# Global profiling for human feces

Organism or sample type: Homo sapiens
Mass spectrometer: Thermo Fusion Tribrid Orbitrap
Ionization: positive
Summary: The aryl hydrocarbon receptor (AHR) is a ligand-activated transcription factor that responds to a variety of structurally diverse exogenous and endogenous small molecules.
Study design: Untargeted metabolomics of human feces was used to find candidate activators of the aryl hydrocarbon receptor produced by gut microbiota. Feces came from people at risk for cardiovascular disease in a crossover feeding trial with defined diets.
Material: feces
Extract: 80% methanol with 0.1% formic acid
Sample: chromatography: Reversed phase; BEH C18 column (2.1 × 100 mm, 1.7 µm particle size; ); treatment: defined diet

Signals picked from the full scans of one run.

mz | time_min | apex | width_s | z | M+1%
265.016 | 0.78 | 1.2e6 | 6 | 1 | 23
168.051 | 0.78 | 1.1e6 | 6 | 1 | 13
102.553 | 0.78 | 1.1e6 | 6 | - | -
226.987 | 0.78 | 1.0e6 | 6 | - | -
270.945 | 0.78 | 1.0e6 | 6 | 1 | 28
269.949 | 0.78 | 9.3e5 | 6 | - | -
312.920 | 0.78 | 9.0e5 | 5 | - | -
110.012 | 0.78 | 8.0e5 | 5 | - | -
104.527 | 0.78 | 7.3e5 | 7 | - | -
114.988 | 0.78 | 7.2e5 | 6 | - | -
91.045 | 0.78 | 6.9e5 | 6 | - | -
220.981 | 0.78 | 5.9e5 | 6 | - | -
227.984 | 0.78 | 5.5e5 | 6 | - | -
219.984 | 0.78 | 5.4e5 | 6 | - | -
78.529 | 0.78 | 5.4e5 | 7 | - | -
88.953 | 0.78 | 4.7e5 | 6 | - | -
385.927 | 0.78 | 4.7e5 | 3 | - | -
284.926 | 0.78 | 4.6e5 | 6 | - | -
214.918 | 0.78 | 4.4e5 | 6 | - | -
99.034 | 0.78 | 4.2e5 | 6 | - | -
240.953 | 0.78 | 3.6e5 | 6 | - | -
99.534 | 0.78 | 3.5e5 | 6 | - | -
296.943 | 0.78 | 3.2e5 | 5 | - | -
75.033 | 0.78 | 3.1e5 | 8 | - | -
110.509 | 0.78 | 3.1e5 | 7 | - | -
98.527 | 0.78 | 3.1e5 | 6 | - | -
138.040 | 0.78 | 2.9e5 | 6 | - | -
90.028 | 0.78 | 2.7e5 | 6 | - | -
83.521 | 0.78 | 2.7e5 | 6 | - | -
106.490 | 0.78 | 2.6e5 | 7 | - | -
185.030 | 0.78 | 2.5e5 | 6 | - | -
314.918 | 0.78 | 2.4e5 | 5 | - | -
105.534 | 0.78 | 2.4e5 | 8 | - | -
95.029 | 0.78 | 2.3e5 | 7 | - | -
92.527 | 0.78 | 2.3e5 | 6 | - | -
103.537 | 0.78 | 2.2e5 | 6 | - | -
96.037 | 0.78 | 2.1e5 | 6 | - | -
282.031 | 0.78 | 2.1e5 | 5 | - | -
114.004 | 0.78 | 1.9e5 | 6 | - | -
386.923 | 0.78 | 1.9e5 | 5 | - | -
